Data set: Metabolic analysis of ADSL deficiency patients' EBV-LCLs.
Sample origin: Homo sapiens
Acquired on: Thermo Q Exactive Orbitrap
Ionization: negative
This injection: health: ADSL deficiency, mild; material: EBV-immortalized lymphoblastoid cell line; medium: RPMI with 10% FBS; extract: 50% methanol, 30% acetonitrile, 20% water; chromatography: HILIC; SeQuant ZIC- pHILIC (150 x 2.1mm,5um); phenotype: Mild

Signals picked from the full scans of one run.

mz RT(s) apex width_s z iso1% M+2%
209.095 87 1.3e5 5 - - -
209.155 87 1.0e5 8 - - -
616.473 87 8.8e4 15 - - -
299.187 87 8.4e4 6 - - -
135.067 87 7.7e4 9 - - -
458.240 88 4.4e5 11 1 24 -
584.358 88 2.2e5 11 1 32 -
273.135 88 2.1e5 15 - - -
478.294 88 1.5e5 9 - - -
464.315 88 1.5e5 11 - - -
393.229 88 1.4e5 13 - - -
219.186 88 1.1e5 15 - - -
209.119 88 1.0e5 9 - - -
355.141 88 8.8e4 8 - - -
299.027 88 8.1e4 9 - - -
215.165 88 6.6e4 8 - - -
480.310 90 2.6e5 13 1 26 -
381.204 90 1.5e5 31 - - -
199.134 90 1.5e5 23 - - -
761.549 90 1.4e5 14 1 72 -
127.897 90 1.2e5 45 - - -
462.300 90 1.1e5 10 - - -
305.176 90 8.2e4 40 - - -
436.284 91 1.7e5 10 - - -
582.342 91 1.7e5 11 - - -
166.040 91 1.3e5 10 - - -
155.108 91 1.3e5 35 - - -
167.038 91 1.1e5 8 - - -
253.108 91 9.9e4 21 - - -
452.279 91 8.5e4 6 - - -
492.347 91 6.6e4 11 - - -
251.129 91 6.6e4 5 - - -
331.176 91 6.2e4 11 - - -
556.326 92 3.7e5 10 1 31 -
767.541 92 2.4e5 11 - - -
211.098 92 1.3e5 15 - - -
153.092 92 1.2e5 19 - - -
317.161 92 1.0e5 13 - - -
339.182 92 9.8e4 14 - - -
195.103 92 9.5e4 11 - - -
193.087 92 8.9e4 20 - - -
125.900 93 2.9e5 24 - - -
448.307 93 2.0e5 10 - - -
307.167 93 1.9e5 68 - - -
185.118 93 1.8e5 13 - - -
307.112 93 1.2e5 13 - - -
159.103 93 7.9e4 25 - - -
198.059 93 6.7e4 5 - - -
208.098 93 6.3e4 30 - - -
229.108 95 2.1e5 11 - - -
151.076 95 9.2e4 19 - - -
228.160 96 1.8e5 6 - - -
260.129 96 1.0e5 16 - - -
353.161 96 5.6e4 9 - - -
215.093 97 5.9e5 8 - - -
241.108 97 2.3e5 10 - - -
269.103 97 1.9e5 18 - - -
197.082 97 1.6e5 15 - - -
183.103 97 1.4e5 18 - - -
239.093 97 1.2e5 16 - - -
225.077 97 1.2e5 9 - - -
181.087 97 1.2e5 20 - - -
255.124 97 1.2e5 22 - - -
329.161 97 1.0e5 11 - - -
287.150 97 1.0e5 14 - - -
386.183 97 9.7e4 30 - - -
330.172 97 9.7e4 35 - - -
345.156 97 9.0e4 10 - - -
317.125 97 8.5e4 8 - - -
267.124 97 8.5e4 23 - - -
175.098 97 8.4e4 5 - - -
139.076 97 7.4e4 19 - - -
355.177 97 6.5e4 10 - - -
121.066 97 5.3e4 13 - - -
201.077 98 6.3e5 9 - - -
186.114 98 6.2e5 4 - - -
245.103 98 5.5e5 6 - - -
185.082 98 4.8e5 9 - - -
199.061 98 4.0e5 6 - - -
213.077 98 3.7e5 8 - - -
227.093 98 3.4e5 10 - - -
243.087 98 3.2e5 9 - - -
257.103 98 2.5e5 11 - - -
158.082 98 2.5e5 8 - - -
259.119 98 2.4e5 13 - - -
271.119 98 2.4e5 14 - - -
255.088 98 2.3e5 10 - - -
226.109 98 2.1e5 6 - - -
311.114 98 2.1e5 9 - - -
233.103 98 2.0e5 8 - - -
287.114 98 2.0e5 8 - - -
243.124 98 2.0e5 25 - - -
273.098 98 2.0e5 14 - - -
227.129 98 1.9e5 18 - - -
187.098 98 1.9e5 10 - - -
241.145 98 1.9e5 6 - - -
301.130 98 1.8e5 9 - - -
199.098 98 1.8e5 16 - - -
223.109 98 1.7e5 6 - - -
285.135 98 1.6e5 23 - - -
275.114 98 1.6e5 6 - - -
259.082 98 1.6e5 11 - - -
283.119 98 1.6e5 14 - - -
217.108 98 1.5e5 6 - - -
241.072 98 1.5e5 9 - - -
261.134 98 1.5e5 5 - - -
173.082 98 1.5e5 14 - - -
315.145 98 1.4e5 15 - - -
313.130 98 1.4e5 16 - - -
289.130 98 1.4e5 8 - - -
257.140 98 1.3e5 19 - - -
131.071 98 1.3e5 19 - - -
199.007 98 1.3e5 8 - - -
240.124 98 1.3e5 11 - - -
299.114 98 1.3e5 10 - - -
172.098 98 1.2e5 8 - - -
183.066 98 1.2e5 10 - - -
312.146 98 1.2e5 6 - - -
196.098 98 1.2e5 35 - - -
215.129 98 1.2e5 18 - - -
283.155 98 1.2e5 30 - - -
271.083 98 1.2e5 6 - - -
299.150 98 1.2e5 28 - - -
297.135 98 1.2e5 24 - - -
229.145 98 1.2e5 16 - - -
331.140 98 1.1e5 9 - - -
329.125 98 1.1e5 14 - - -
211.061 98 1.1e5 6 - - -
167.071 98 1.0e5 22 - - -
201.113 98 1.0e5 18 - - -
316.140 98 1.0e5 5 - - -
303.233 98 9.8e4 47 - - -
285.098 98 9.7e4 19 - - -
209.082 98 9.7e4 9 - - -
281.103 98 9.4e4 6 - - -
212.093 98 9.3e4 9 - - -
224.093 98 9.1e4 14 - - -
213.114 98 9.1e4 18 - - -
173.118 98 8.7e4 25 - - -
153.056 98 8.7e4 13 - - -
200.093 98 8.6e4 6 - - -
245.139 98 8.4e4 11 - - -
341.161 98 8.4e4 18 - - -
301.166 98 8.2e4 15 - - -
327.109 98 8.0e4 11 - - -
343.140 98 7.5e4 11 - - -
295.119 98 7.4e4 14 - - -
155.035 98 7.2e4 33 - - -
297.098 98 7.1e4 16 - - -
156.067 100 4.8e5 9 - - -
188.093 100 4.2e5 15 - - -
178.051 100 3.4e5 5 - - -
187.061 100 3.2e5 18 - - -
157.051 100 3.1e5 20 - - -
231.087 100 3.0e5 8 - - -
170.082 100 2.9e5 8 - - -
171.012 100 2.7e5 10 - - -
229.072 100 2.4e5 16 - - -
242.104 100 2.3e5 21 - - -
215.056 100 1.9e5 25 - - -
142.051 100 1.9e5 33 - - -
227.104 100 1.9e5 5 - - -
185.046 100 1.7e5 14 - - -
296.114 100 1.7e5 5 - - -
310.130 100 1.7e5 9 - - -
203.093 100 1.6e5 8 - - -
217.072 100 1.6e5 9 - - -
189.077 100 1.5e5 20 - - -
105.990 100 1.5e5 9 - - -
240.088 100 1.2e5 20 - - -
186.077 100 1.1e5 13 - - -
203.056 100 9.9e4 19 - - -
125.061 100 9.7e4 19 - - -
219.087 100 9.5e4 16 - - -
225.113 100 8.8e4 20 - - -
245.067 100 8.0e4 11 - - -
231.124 100 7.4e4 6 - - -
315.109 100 6.9e4 16 - - -
204.088 100 5.6e4 18 - - -
176.039 101 5.3e5 6 - - -
184.061 101 4.0e5 21 - - -
244.119 101 3.0e5 16 - - -
247.082 101 2.6e5 9 - - -
143.035 101 1.8e5 30 - - -
207.087 101 1.7e5 9 - - -
205.072 101 8.9e4 25 - - -
234.098 101 7.1e4 9 - - -
277.108 101 6.6e4 8 - - -
221.067 101 5.1e4 15 - - -
90.971 102 5.3e5 23 - - -
189.040 102 8.1e4 16 - - -
201.088 102 8.0e4 8 - - -
120.046 102 7.5e4 48 - - -
134.961 102 6.3e4 19 - - -
187.905 102 5.6e4 10 - - -
147.030 104 4.1e5 19 - - -
175.061 104 2.6e5 21 - - -
161.046 104 2.5e5 25 - - -
99.926 104 1.8e5 34 - - -
123.057 104 1.4e5 20 - - -
172.062 104 8.4e4 15 - - -
100.004 104 5.5e4 31 - - -
165.019 105 6.2e5 48 - - -
140.072 105 5.6e5 24 - - -
164.035 105 2.7e5 32 - - -
125.900 105 2.3e5 14 - - -
194.869 105 1.0e5 24 - - -
191.083 105 1.0e5 8 - - -
219.186 105 9.1e4 8 - - -
220.083 105 8.8e4 20 - - -
174.077 105 8.3e4 14 - - -
170.046 105 6.8e4 10 - - -
343.064 105 6.1e4 13 - - -
193.072 106 2.6e5 21 - - -
118.051 106 1.4e5 30 - - -
281.099 106 1.1e5 9 - - -
200.174 106 5.0e4 11 - - -
117.929 107 1.5e5 16 - - -
144.916 107 8.7e4 21 - - -
147.066 107 6.4e4 21 - - -
222.915 110 7.2e4 15 - - -
192.034 110 7.1e4 9 - - -
214.833 110 5.6e4 11 - - -
140.986 110 5.1e4 11 - - -
96.977 111 2.6e5 139 - - -
134.865 111 1.1e5 28 - - -
179.056 111 1.1e5 37 - - -
180.813 111 8.9e4 18 - - -
203.834 111 7.5e4 10 - - -
140.035 111 6.5e4 23 - - -
166.041 111 6.0e4 30 - - -
205.832 111 5.6e4 10 - - -
219.142 111 5.4e4 9 - - -
170.997 112 6.6e5 50 - - -
437.241 112 7.3e4 19 - - -
139.007 112 6.0e4 14 - - -
459.244 112 5.2e4 19 - - -
78.919 114 2.4e5 49 - - -
140.919 114 1.9e5 49 - - -
190.072 114 7.9e4 19 - - -
94.984 114 5.7e4 5 - - -
103.999 115 5.4e5 29 - - -
156.943 115 1.2e5 24 - - -
146.046 115 7.9e4 19 - - -
477.169 116 5.1e4 14 - - -
89.043 119 5.9e4 13 - - -
75.002 120 3.4e5 5 - - -
104.987 120 6.7e4 11 - - -
98.949 121 3.9e5 10 - - -
100.946 121 1.3e5 8 - - -
211.061 121 5.7e4 24 - - -
248.973 122 6.7e5 313 - - -
160.062 122 1.5e5 29 - - -
103.015 122 5.6e4 15 - - -
154.051 122 5.3e4 25 - - -
116.960 124 9.0e4 30 - - -
163.113 124 6.3e4 28 - - -
295.228 124 5.1e4 10 - - -
80.917 125 2.5e5 54 - - -
83.036 125 7.6e4 28 - - -
120.067 125 6.7e4 45 - - -
313.130 125 6.5e4 11 - - -
105.038 125 6.2e4 24 - - -
125.900 126 2.0e5 9 - - -
124.002 126 1.0e5 28 - - -
327.233 126 5.8e4 26 - - -
219.209 127 7.4e4 15 - - -
328.156 127 6.4e4 31 - - -
75.016 129 4.8e5 16 - - -
75.003 129 4.0e5 6 - - -
207.012 130 7.1e4 10 - - -
163.076 130 7.0e4 18 - - -
224.093 130 6.4e4 20 - - -
239.112 130 5.6e4 16 - - -
109.996 130 5.5e4 13 - - -
105.936 131 5.9e5 13 - - -
137.024 131 1.3e5 21 - - -
219.167 131 1.1e5 15 - - -
94.030 131 1.0e5 57 - - -
109.041 131 1.0e5 34 - - -
93.019 131 9.1e4 35 - - -
97.030 131 8.3e4 11 - - -
267.160 131 6.1e4 24 - - -
73.030 132 5.2e5 123 - - -
125.900 132 2.1e5 11 - - -
205.832 132 1.6e5 12 - - -
273.098 132 7.4e4 6 - - -
75.015 134 4.5e5 7 - - -
76.988 134 7.6e4 21 - - -
203.056 135 6.0e4 6 - - -
75.002 136 6.6e5 7 - - -
231.087 136 1.7e5 7 - - -
115.001 136 1.6e5 30 - - -
203.834 136 1.3e5 17 - - -
162.903 136 9.7e4 6 - - -
173.008 136 8.6e4 10 - - -
136.048 136 8.1e4 10 - - -
204.913 136 8.1e4 23 - - -
108.996 137 7.2e5 26 - - -
105.936 137 5.8e5 72 - - -
334.897 137 2.9e5 24 - - -
125.900 137 2.5e5 12 - - -
192.067 137 2.1e5 7 - - -
173.957 137 2.0e5 39 - - -
178.051 137 1.4e5 19 - - -
268.925 137 1.1e5 14 - - -
186.114 137 1.1e5 7 - - -
156.943 137 9.8e4 7 - - -
147.030 137 8.7e4 7 - - -
252.884 137 8.6e4 14 - - -
185.046 137 8.4e4 10 - - -
93.019 137 7.4e4 10 - - -
310.878 137 6.9e4 19 - - -
164.900 137 6.9e4 6 - - -
220.767 137 6.4e4 15 - - -
283.079 137 6.0e4 12 - - -
95.986 137 5.6e4 11 - - -
162.960 139 6.2e5 45 - - -
107.934 139 2.7e5 130 - - -
166.957 139 2.5e5 112 - - -
400.868 139 2.2e5 14 - - -
232.925 139 1.7e5 30 - - -
176.039 139 1.4e5 11 - - -
174.955 139 1.3e5 44 - - -
353.049 139 1.3e5 10 - - -
186.973 139 1.1e5 17 - - -
312.012 139 9.5e4 14 - - -
272.922 139 7.9e4 20 - - -
203.093 139 7.1e4 6 - - -
146.966 139 6.9e4 17 - - -
254.882 139 6.9e4 9 - - -
71.011 140 1.7e5 23 - - -
134.865 140 1.1e5 16 - - -
377.983 140 8.1e4 17 - - -
127.051 140 6.1e4 11 - - -
228.932 141 5.8e5 40 - - -
144.975 141 4.7e5 300 - - -
294.904 141 2.6e5 29 - - -
312.915 141 1.1e5 24 - - -
72.009 141 8.5e4 9 - - -
251.148 141 6.6e4 16 - - -
75.016 142 4.3e5 12 - - -
188.939 142 3.0e5 35 - - -
122.968 142 2.1e5 128 - - -
219.210 142 6.3e4 17 - - -
235.954 144 8.6e4 24 - - -
130.059 144 5.9e4 7 - - -
195.906 145 1.3e5 21 - - -
93.019 145 7.8e4 96 - - -
272.883 145 7.1e4 13 - - -
299.044 145 5.2e4 13 - - -
184.968 146 3.1e5 154 - - -
219.186 146 1.3e5 48 - - -
82.030 146 8.1e4 43 - - -
118.005 146 7.5e4 31 - - -
192.911 146 5.8e4 9 - - -
76.970 147 2.9e5 86 - - -
240.144 147 1.7e5 36 - - -
337.907 147 1.4e5 14 - - -
444.200 147 1.3e5 16 - - -
114.934 147 6.1e4 46 - - -
102.020 147 5.3e4 15 - - -
763.563 149 2.4e5 11 1 52 -
199.007 149 2.3e5 14 - - -
847.592 149 1.3e5 13 - - -
253.145 149 7.6e4 26 - - -
339.905 149 7.4e4 8 - - -
219.190 149 7.2e4 10 - - -
219.142 149 6.4e4 16 - - -
381.204 150 1.5e5 25 - - -
262.145 150 1.4e5 41 - - -
125.097 150 1.2e5 167 - - -
135.971 150 1.1e5 24 - - -
818.557 150 8.3e4 8 - - -
214.071 150 7.4e4 26 - - -
268.740 150 7.3e4 53 - - -
328.156 150 7.1e4 8 - - -
139.976 150 6.7e4 8 - - -
298.047 150 5.7e4 10 - - -
885.552 150 5.7e4 5 - - -
141.067 151 5.4e5 12 - - -
132.929 151 4.2e5 9 - - -
116.935 151 4.1e5 9 - - -
214.833 151 3.8e5 12 - - -
152.072 151 2.7e5 7 - - -
164.083 151 2.5e5 11 - - -
279.233 151 1.9e5 11 - - -
386.183 151 1.1e5 10 - - -
325.156 151 8.3e4 16 - - -
411.091 151 8.2e4 7 - - -
305.176 151 8.1e4 8 - - -
146.926 151 7.4e4 10 - - -
221.082 151 7.3e4 18 - - -
244.171 151 7.0e4 20 - - -
323.150 151 5.8e4 14 - - -
163.113 151 5.5e4 20 - - -
129.019 152 5.8e5 9 - - -
238.109 152 4.9e5 15 - - -
171.066 152 4.7e5 7 - - -
212.835 152 4.1e5 11 - - -
